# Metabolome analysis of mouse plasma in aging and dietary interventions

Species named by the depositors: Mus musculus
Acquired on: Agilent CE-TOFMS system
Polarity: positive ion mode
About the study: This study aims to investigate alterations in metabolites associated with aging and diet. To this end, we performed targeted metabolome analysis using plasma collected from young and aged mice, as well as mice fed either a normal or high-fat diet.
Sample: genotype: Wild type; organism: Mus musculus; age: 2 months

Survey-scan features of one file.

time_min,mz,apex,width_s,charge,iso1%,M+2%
5.63,93.051,5.2e3,27,-,-,-
5.63,135.028,2.9e3,3,-,-,-
5.64,369.302,4.7e3,15,-,-,-
5.65,297.239,2.9e3,25,-,-,-
5.66,66.549,4.7e3,6,-,-,-
5.66,68.020,3.9e3,9,-,-,-
5.66,135.024,3.0e3,8,-,-,-
5.66,87.079,2.7e3,39,-,-,-
5.68,66.253,7.6e3,3,-,-,-
5.68,84.073,2.3e3,13,-,-,-
5.70,66.507,5.2e3,6,-,-,-
5.70,197.229,2.3e3,16,-,-,-
5.71,66.324,6.5e3,6,-,-,-
5.72,66.432,5.7e3,7,-,-,-
5.74,457.353,2.9e3,53,-,-,-
5.76,425.220,6.6e3,5,-,-,-
5.76,162.996,3.8e3,7,-,-,-
5.77,67.484,2.2e3,5,-,-,-
5.78,267.229,2.6e3,64,-,-,-
5.81,68.016,4.2e3,3,-,-,-
5.81,68.072,2.4e3,3,-,-,-
5.82,66.917,3.3e3,9,-,-,-
5.82,297.245,2.3e3,5,-,-,-
5.83,66.399,6.0e3,7,-,-,-
5.84,66.776,3.8e3,6,-,-,-
5.84,67.030,3.3e3,7,-,-,-
5.84,64.933,2.4e3,5,-,-,-
5.85,153.031,7.3e3,7,-,-,-
5.86,68.021,4.0e3,10,-,-,-
5.86,66.823,3.9e3,7,-,-,-
5.87,64.020,2.8e3,14,-,-,-
5.90,165.059,6.4e3,15,-,-,-
5.91,69.000,5.2e3,9,-,-,-
5.91,67.370,2.5e3,6,-,-,-
5.93,161.059,3.2e3,129,-,-,-
5.94,197.229,2.6e3,29,-,-,-
5.95,93.054,5.2e3,21,-,-,-
5.95,116.997,4.4e3,11,-,-,-
5.95,66.620,4.4e3,5,-,-,-
5.95,162.991,4.1e3,16,-,-,-
5.96,66.348,6.4e3,6,-,-,-
5.96,68.016,4.1e3,14,-,-,-
5.96,66.964,3.3e3,10,-,-,-
5.96,117.009,3.0e3,19,-,-,-
5.98,67.276,2.9e3,5,-,-,-
5.98,64.980,2.7e3,8,-,-,-
5.98,97.212,2.4e3,5,-,-,-
6.00,162.995,3.7e3,4,-,-,-
6.02,297.239,2.7e3,27,-,-,-
6.03,64.951,2.4e3,6,-,-,-
6.04,66.296,6.8e3,4,-,-,-
6.04,165.058,6.4e3,9,-,-,-
6.04,68.997,5.7e3,29,-,-,-
6.04,66.672,4.2e3,7,-,-,-
6.05,67.248,2.8e3,5,-,-,-
6.06,66.747,3.8e3,6,-,-,-
6.07,65.996,8.7e3,11,-,-,-
6.07,66.493,5.3e3,5,-,-,-
6.08,51.105,2.3e3,32,-,-,-
6.11,93.051,4.8e3,8,-,-,-
6.13,67.030,3.1e3,7,-,-,-
6.15,66.347,6.2e3,7,-,-,-
6.16,66.644,4.3e3,5,-,-,-
6.16,101.009,2.5e3,25,-,-,-
6.17,67.186,3.2e3,5,-,-,-
6.18,457.346,2.7e3,12,-,-,-
6.21,65.977,9.0e3,8,-,-,-
6.21,73.064,6.3e3,67,-,-,-
6.21,162.991,4.0e3,11,-,-,-
6.21,66.813,3.6e3,5,-,-,-
6.21,68.076,2.8e3,5,-,-,-
6.21,457.353,2.6e3,5,-,-,-
6.22,67.385,2.5e3,8,-,-,-
6.23,425.213,6.4e3,27,-,-,-
6.23,116.986,4.8e3,11,-,-,-
6.23,64.983,2.7e3,7,-,-,-
6.23,84.962,2.6e3,7,-,-,-
6.23,84.077,2.3e3,93,-,-,-
6.25,369.302,4.6e3,27,-,-,-
6.26,66.733,4.2e3,5,-,-,-
6.26,182.033,3.2e3,51,-,-,-
6.27,165.059,6.6e3,5,-,-,-
6.27,66.343,6.5e3,6,-,-,-
6.27,152.130,3.8e3,293,-,-,-
6.27,64.980,2.7e3,6,-,-,-
6.31,79.990,5.5e3,5,-,-,-
6.31,190.912,4.8e3,5,-,-,-
6.31,274.877,3.7e3,5,-,-,-
6.31,517.351,2.3e3,7,-,-,-
6.32,371.255,8.3e3,7,-,-,-
6.32,70.989,8.1e3,3,-,-,-
6.32,101.001,6.2e3,5,-,-,-
6.32,415.283,5.9e3,7,-,-,-
6.32,283.205,4.4e3,7,-,-,-
6.32,459.312,4.0e3,7,-,-,-
6.32,326.209,4.0e3,7,-,-,-
6.32,269.191,3.6e3,7,1,24,-
6.32,132.992,3.5e3,7,-,-,-
6.32,401.271,2.8e3,7,-,-,-
6.32,138.033,2.8e3,7,-,-,-
6.32,473.332,2.6e3,14,-,-,-
6.32,131.013,2.6e3,6,-,-,-
6.32,208.886,2.2e3,4,-,-,-
6.33,327.229,8.5e3,7,1,25,-
6.33,341.246,6.0e3,5,-,-,-
6.33,385.278,4.9e3,10,1,29,-
6.33,429.297,4.5e3,5,-,-,-
6.33,297.227,3.3e3,7,-,-,-
6.34,357.240,3.5e3,6,-,-,-
6.35,124.923,5.8e3,5,-,-,-
6.35,66.663,3.8e3,4,-,-,-
6.35,547.359,2.4e3,7,-,-,-
6.36,429.307,3.8e3,7,-,-,-
6.42,67.262,2.7e3,6,-,-,-
6.44,66.446,5.5e3,9,-,-,-
6.44,67.531,2.2e3,7,-,-,-
6.45,129.029,7.9e3,15,-,-,-
6.45,66.837,4.0e3,4,-,-,-
6.45,457.353,2.4e3,11,1,28,-
6.47,311.261,3.5e3,5,-,-,-
6.47,135.028,2.8e3,9,-,-,-
6.47,267.228,2.2e3,7,-,-,-
6.48,659.984,4.7e3,8,-,-,-
6.52,67.522,2.2e3,5,-,-,-
6.53,93.090,5.1e3,175,-,-,-
6.53,107.073,3.8e3,8,-,-,-
6.53,197.225,2.4e3,9,-,-,-
6.53,429.320,2.3e3,11,-,-,-
6.53,67.551,2.2e3,6,-,-,-
6.54,116.997,4.1e3,5,-,-,-
6.55,66.324,6.6e3,7,-,-,-
6.57,161.054,3.0e3,7,-,-,-
6.57,64.914,2.3e3,5,-,-,-
6.58,659.993,3.5e3,7,-,-,-
6.58,135.024,2.9e3,19,-,-,-
6.58,297.246,2.5e3,18,-,-,-
6.60,129.029,8.6e3,7,-,-,-
6.60,66.418,5.9e3,7,-,-,-
6.60,153.036,5.7e3,11,-,-,-
6.60,87.080,2.7e3,8,-,-,-
6.60,64.019,2.5e3,16,-,-,-
6.61,68.998,5.5e3,41,-,-,-
6.61,66.507,5.0e3,6,-,-,-
6.63,66.879,3.6e3,5,-,-,-
6.64,68.076,2.5e3,4,-,-,-
6.64,267.229,2.3e3,13,-,-,-
6.65,135.028,2.9e3,10,-,-,-
6.67,87.077,2.6e3,5,-,-,-
6.68,165.059,6.0e3,5,-,-,-
6.68,68.020,4.1e3,5,-,-,-
6.70,153.031,6.5e3,8,-,-,-
6.70,116.986,4.6e3,17,-,-,-
6.70,117.009,2.6e3,13,-,-,-
6.71,97.172,5.9e3,11,-,-,-
6.71,73.064,5.8e3,28,-,-,-
6.71,87.042,3.5e3,3,-,-,-
6.71,64.784,2.2e3,4,-,-,-
6.72,457.346,2.6e3,16,-,-,-
6.73,93.050,5.1e3,15,-,-,-
6.73,377.330,3.1e3,37,-,-,-
6.74,93.020,6.7e3,93,-,-,-
6.77,419.384,2.9e3,5,-,-,-
6.77,375.362,2.3e3,6,-,-,-
6.78,66.230,8.6e3,7,-,-,-
6.78,489.318,4.3e3,5,1,26,-
6.82,93.091,5.1e3,69,-,-,-
6.84,165.059,6.1e3,4,-,-,-
6.84,66.714,4.1e3,4,-,-,-
6.84,68.020,3.8e3,12,-,-,-
6.85,66.823,3.7e3,7,-,-,-
6.85,164.985,2.4e3,43,-,-,-
6.85,51.106,2.4e3,28,-,-,-
6.86,68.016,4.3e3,17,-,-,-
6.86,197.229,2.3e3,31,-,-,-
6.87,66.766,4.0e3,7,-,-,-
6.88,129.029,7.7e3,11,-,-,-
6.88,116.996,4.3e3,11,-,-,-
6.90,64.018,3.2e3,22,-,-,-
6.90,165.014,2.4e3,43,-,-,-
6.90,173.062,2.2e3,21,-,-,-
6.91,135.028,3.4e3,19,-,-,-
6.91,197.224,2.3e3,11,-,-,-
6.92,116.986,4.3e3,5,-,-,-
6.94,385.292,2.5e3,27,-,-,-
6.95,153.031,6.6e3,25,-,-,-
6.96,67.437,2.3e3,8,-,-,-
6.97,97.212,2.3e3,7,-,-,-
6.98,66.235,8.1e3,6,-,-,-
6.98,69.000,5.0e3,7,-,-,-
6.98,93.054,4.8e3,14,-,-,-
7.00,66.427,5.8e3,3,-,-,-
7.00,107.073,3.5e3,8,-,-,-
7.00,183.211,2.4e3,93,-,-,-
7.02,316.287,3.0e3,93,-,-,-
7.03,457.353,2.9e3,27,-,-,-
7.03,84.963,2.5e3,11,-,-,-
7.04,66.912,3.3e3,5,-,-,-
7.07,165.063,5.9e3,9,1,18,-
7.07,68.023,4.2e3,9,-,-,-
7.07,66.884,3.5e3,12,-,-,-
7.10,66.493,5.2e3,7,-,-,-
7.10,162.996,3.3e3,11,-,-,-
7.11,66.281,7.2e3,3,-,-,-
7.11,162.991,3.7e3,15,-,-,-
7.11,66.992,3.1e3,7,-,-,-
7.11,67.456,2.3e3,7,-,-,-
7.12,66.644,4.4e3,4,-,-,-
7.12,67.295,2.7e3,7,-,-,-
7.12,83.149,2.7e3,57,-,-,-
7.13,66.456,5.3e3,4,-,-,-
7.13,107.069,3.9e3,48,-,-,-
7.13,377.330,3.1e3,22,-,-,-
7.14,165.058,6.1e3,3,-,-,-
7.14,87.042,3.4e3,57,-,-,-
7.14,67.493,2.3e3,7,-,-,-
7.15,93.050,4.6e3,9,-,-,-
7.16,205.196,7.5e3,93,1,20,-
7.16,66.936,3.4e3,5,-,-,-
7.16,64.960,2.2e3,4,-,-,-
7.17,67.389,2.5e3,8,-,-,-
7.20,116.986,4.4e3,17,-,-,-
7.21,67.021,3.3e3,15,-,-,-
7.21,67.229,2.9e3,9,-,-,-
7.21,267.229,2.4e3,29,-,-,-
7.22,97.171,8.6e3,30,-,-,-
7.22,161.059,3.0e3,28,-,-,-
7.23,67.323,2.6e3,7,-,-,-
7.25,129.029,7.8e3,19,-,-,-
7.26,68.019,3.9e3,20,-,-,-
7.26,197.224,2.7e3,6,-,-,-
7.27,68.077,2.7e3,6,-,-,-
7.28,203.078,2.5e3,52,-,-,-
7.30,66.024,9.1e3,8,-,-,-
7.32,197.229,2.3e3,16,-,-,-
7.33,164.985,2.5e3,17,-,-,-
7.34,116.986,5.0e3,16,-,-,-
7.34,162.991,4.7e3,20,-,-,-
7.34,66.620,4.5e3,5,-,-,-
7.34,369.302,4.5e3,36,-,-,-
7.34,135.028,3.3e3,29,-,-,-
7.36,66.254,7.9e3,5,-,-,-
7.36,67.342,2.5e3,6,-,-,-
7.37,153.031,7.0e3,17,-,-,-
7.37,297.239,3.0e3,32,-,-,-
7.37,84.961,2.2e3,23,-,-,-
7.38,66.230,8.0e3,5,-,-,-
7.38,73.064,6.2e3,65,-,-,-
7.38,161.059,2.6e3,5,-,-,-
7.40,66.823,4.0e3,5,-,-,-
7.40,107.073,3.8e3,7,-,-,-
7.41,425.213,6.4e3,57,-,-,-
7.41,51.106,2.3e3,56,-,-,-
7.42,377.323,3.1e3,9,-,-,-
7.42,165.014,2.4e3,16,-,-,-
7.43,165.063,6.2e3,17,-,-,-
7.43,173.062,2.7e3,47,-,-,-
7.44,457.354,2.9e3,31,-,-,-
7.44,421.355,2.8e3,93,-,-,-
7.45,117.007,2.9e3,9,-,-,-
7.45,84.959,2.2e3,28,-,-,-
7.46,161.054,3.2e3,8,-,-,-
7.46,64.017,3.1e3,23,-,-,-
7.47,66.206,8.6e3,3,-,-,-
7.50,66.889,3.5e3,5,-,-,-
7.50,67.200,3.1e3,6,-,-,-
7.51,197.224,2.3e3,4,-,-,-
7.51,67.602,2.2e3,7,-,-,-
7.52,66.019,8.5e3,4,-,-,-
7.52,288.254,6.0e3,93,-,-,-
7.52,66.503,5.1e3,7,-,-,-
7.52,68.022,4.2e3,6,-,-,-
7.54,67.266,2.7e3,7,-,-,-
7.55,66.804,3.7e3,5,-,-,-
7.55,117.010,2.6e3,4,-,-,-
7.56,129.029,7.9e3,13,-,-,-
7.56,161.059,3.2e3,7,-,-,-
7.57,66.823,3.7e3,3,-,-,-
7.57,162.996,3.5e3,7,-,-,-
7.58,93.051,4.7e3,6,-,-,-
7.60,153.036,6.9e3,3,-,-,-
7.60,67.503,2.3e3,5,-,-,-
7.63,107.069,4.1e3,29,-,-,-
7.64,84.073,2.8e3,11,-,-,-
7.64,385.292,2.5e3,30,-,-,-
7.64,297.246,2.4e3,6,-,-,-
7.65,64.914,2.2e3,6,-,-,-
7.66,68.016,4.3e3,8,-,-,-
7.66,197.229,2.4e3,23,-,-,-
7.67,66.983,3.3e3,5,-,-,-
7.71,66.254,7.4e3,9,-,-,-
7.73,164.985,2.4e3,17,-,-,-
7.74,182.033,3.2e3,79,-,-,-
7.74,64.020,2.6e3,10,-,-,-
7.76,65.996,8.7e3,5,-,-,-
7.76,129.033,7.0e3,7,-,-,-
7.77,129.029,8.2e3,17,-,-,-
7.78,377.330,3.2e3,23,1,36,-
7.78,152.130,2.9e3,69,-,-,-
7.78,67.314,2.6e3,3,-,-,-
7.78,67.503,2.3e3,7,-,-,-
7.80,67.026,3.5e3,7,-,-,-
7.80,107.073,3.3e3,9,-,-,-
7.81,97.173,3.7e3,10,-,-,-
7.82,153.031,7.2e3,15,-,-,-
7.82,84.077,2.3e3,9,-,-,-
7.82,134.035,2.2e3,4,-,-,-
7.84,68.072,2.8e3,5,-,-,-
7.84,64.872,2.2e3,6,-,-,-
7.85,93.050,4.7e3,14,-,-,-
7.85,134.039,2.2e3,8,-,-,-
7.86,67.366,2.5e3,7,-,-,-
7.87,66.776,3.9e3,5,-,-,-
7.88,66.870,3.4e3,7,-,-,-
7.88,377.323,3.3e3,4,-,-,-
7.91,66.427,5.7e3,3,-,-,-
7.91,68.022,4.2e3,7,-,-,-
7.91,66.719,4.0e3,6,-,-,-
7.91,67.285,2.7e3,5,-,-,-
7.92,195.019,8.5e3,4,-,-,-
7.92,105.003,7.9e3,2,-,-,-
7.92,165.014,5.4e3,15,-,-,-
7.92,150.018,4.7e3,3,-,-,-
7.96,224.957,4.0e3,25,-,-,-
7.96,123.004,3.2e3,15,-,-,-
7.96,332.944,2.3e3,9,-,-,-
7.96,238.974,2.2e3,25,-,-,-
7.97,82.029,8.0e3,10,-,-,-
7.97,196.994,3.0e3,5,-,-,-
7.97,52.999,2.8e3,13,-,-,-
7.97,71.011,2.2e3,30,-,-,-
7.98,532.901,9.1e3,9,-,-,-
7.98,872.845,8.9e3,5,-,-,-
7.98,227.957,7.2e3,17,-,-,-
7.98,115.037,6.4e3,29,-,-,-
7.98,884.165,5.2e3,6,-,-,-
7.98,861.510,4.8e3,5,-,-,-
7.98,101.020,4.5e3,33,-,-,-
7.98,952.161,4.3e3,5,-,-,-
7.98,929.498,4.2e3,5,-,-,-
7.98,771.354,3.9e3,5,2,80,-
7.98,635.881,3.8e3,13,-,-,-
7.98,669.372,3.4e3,6,-,-,-
7.98,703.371,3.3e3,6,-,-,-
7.98,96.042,3.3e3,17,-,-,-
7.98,601.388,3.2e3,7,2,54,-
7.98,997.481,3.2e3,6,-,-,-
7.98,907.333,3.1e3,6,-,-,-
7.98,805.361,2.5e3,5,-,-,-
7.98,884.504,2.4e3,5,-,-,-
8.03,457.354,4.0e3,16,-,-,-
8.04,668.870,5.7e3,9,-,-,-
8.04,487.359,4.7e3,74,-,-,-
8.06,66.479,3.2e3,7,-,-,-
8.06,531.393,2.7e3,3,-,-,-
8.06,295.941,2.5e3,12,-,-,-
8.07,66.348,3.8e3,6,-,-,-
8.07,95.048,3.5e3,23,-,-,-
8.08,66.160,7.4e3,6,-,-,-
8.08,540.888,4.0e3,9,-,-,-
8.08,676.868,3.1e3,24,-,-,-
8.10,65.734,8.1e3,7,-,-,-
8.10,267.229,6.6e3,49,-,-,-
8.10,608.876,5.3e3,20,-,-,-
8.11,369.302,7.0e3,165,-,-,-
8.11,443.335,6.3e3,486,1,33,-
8.11,310.238,5.9e3,39,-,-,-
8.11,429.320,2.9e3,303,-,-,-
8.12,338.268,2.9e3,38,-,-,-
8.13,281.248,4.1e3,44,-,-,-
8.14,457.347,3.7e3,7,1,33,-
8.16,413.324,5.5e3,219,-,-,-
8.16,575.410,2.4e3,45,-,-,-
8.17,325.272,7.1e3,49,-,-,-
8.17,385.292,3.4e3,75,-,-,-
8.17,472.905,2.7e3,27,-,-,-
8.18,82.028,4.2e3,18,-,-,-
8.18,64.977,2.8e3,4,-,-,-
8.18,336.931,2.6e3,25,-,-,-
8.18,227.158,2.4e3,9,-,-,-
8.20,153.027,3.0e3,4,-,-,-
8.21,297.239,5.5e3,53,-,-,-
8.21,113.023,2.8e3,17,-,-,-
8.21,356.289,2.2e3,77,-,-,-
8.22,531.393,2.6e3,29,-,-,-
8.24,253.215,4.2e3,47,1,22,-
8.24,225.075,3.1e3,37,-,-,-
8.25,67.011,2.4e3,3,-,-,-
8.27,531.384,2.9e3,9,-,-,-
8.28,65.968,6.2e3,8,-,-,-
8.28,68.017,3.7e3,21,-,-,-
8.31,66.413,4.3e3,5,-,-,-
8.32,66.376,4.5e3,5,-,-,-
8.32,426.220,3.0e3,49,-,-,-
8.32,312.261,2.2e3,50,-,-,-
8.34,200.955,2.4e3,29,-,-,-
8.37,117.017,4.0e3,35,-,-,-
8.38,64.980,3.3e3,10,-,-,-
8.40,122.059,2.8e3,251,-,-,-
8.41,245.190,2.5e3,43,-,-,-
8.45,66.648,3.6e3,5,-,-,-
